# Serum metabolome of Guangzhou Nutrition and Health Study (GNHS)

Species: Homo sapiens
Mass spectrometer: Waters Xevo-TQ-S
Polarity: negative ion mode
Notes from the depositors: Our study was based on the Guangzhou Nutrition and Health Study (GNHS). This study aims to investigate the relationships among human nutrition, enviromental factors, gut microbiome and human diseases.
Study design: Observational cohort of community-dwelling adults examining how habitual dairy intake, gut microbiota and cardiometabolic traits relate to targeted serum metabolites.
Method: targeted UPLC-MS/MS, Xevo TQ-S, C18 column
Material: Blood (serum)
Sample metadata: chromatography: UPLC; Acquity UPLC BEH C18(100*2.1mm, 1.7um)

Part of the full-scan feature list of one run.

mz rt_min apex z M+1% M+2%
338.100 11.02 6.1e3 - - -
514.100 11.06 7.2e6 - - -
334.200 11.10 3.7e3 - - -
332.100 11.12 3.0e3 - - -
337.200 11.16 8.4e4 - - -
334.200 11.21 6.2e3 - - -
514.100 11.24 3.1e5 - - -
434.270 11.25 8.1e3 - - -
514.100 11.26 2.5e5 - - -
320.100 11.27 5.6e4 - - -
514.100 11.30 1.6e5 - - -
432.100 11.30 7.6e3 - - -
514.100 11.34 3.7e5 - - -
332.100 11.35 1.6e5 - - -
334.200 11.35 1.7e4 - - -
514.100 11.36 3.8e5 - - -
323.100 11.38 2.2e5 - - -
434.270 11.38 5.6e3 - - -
514.100 11.39 3.6e5 - - -
320.100 11.40 9.7e4 - - -
432.100 11.40 9.5e4 - - -
337.200 11.40 9.5e3 - - -
514.100 11.43 3.1e5 - - -
514.100 11.45 4.1e5 - - -
334.200 11.46 2.8e3 - - -
432.100 11.48 8.3e4 - - -
332.100 11.49 1.6e5 - - -
346.200 11.50 2.3e3 - - -
337.200 11.51 1.3e3 - - -
320.100 11.51 7.0e3 - - -
514.100 11.51 3.0e5 - - -
334.200 11.53 1.9e4 - - -
323.100 11.53 4.4e3 - - -
434.270 11.55 1.0e4 - - -
334.200 11.56 2.2e4 - - -
514.100 11.57 3.1e5 - - -
337.200 11.57 5.3e3 - - -
530.100 11.59 1.1e4 - - -
346.200 11.60 9.3e3 - - -
514.100 11.63 2.5e4 - - -
334.200 11.65 4.1e4 - - -
434.270 11.67 5.1e4 - - -
432.100 11.67 5.2e4 - - -
346.200 11.68 8.3e4 - - -
332.100 11.68 9.2e3 - - -
337.200 11.70 2.1e5 - - -
514.100 11.71 3.2e6 - - -
334.200 11.72 1.4e6 - - -
432.100 11.75 1.4e4 - - -
514.100 11.76 4.4e5 - - -
323.100 11.76 7.3e3 - - -
434.270 11.77 4.7e4 - - -
514.100 11.78 3.2e5 - - -
432.100 11.79 7.0e3 - - -
514.100 11.81 4.4e5 - - -
334.200 11.81 2.4e4 - - -
323.100 11.82 1.9e3 - - -
332.100 11.84 1.2e4 - - -
514.100 11.84 3.8e5 - - -
530.100 11.86 3.4e3 - - -
432.100 11.87 1.9e4 - - -
434.270 11.88 1.6e4 - - -
323.100 11.88 6.1e3 - - -
514.100 11.89 4.9e6 - - -
334.200 11.90 5.9e3 - - -
332.100 11.90 7.0e3 - - -
514.100 11.93 5.6e5 - - -
432.100 11.94 1.3e4 - - -
334.200 11.95 1.8e3 - - -
434.270 11.97 4.3e4 - - -
337.200 11.97 3.8e2 - - -
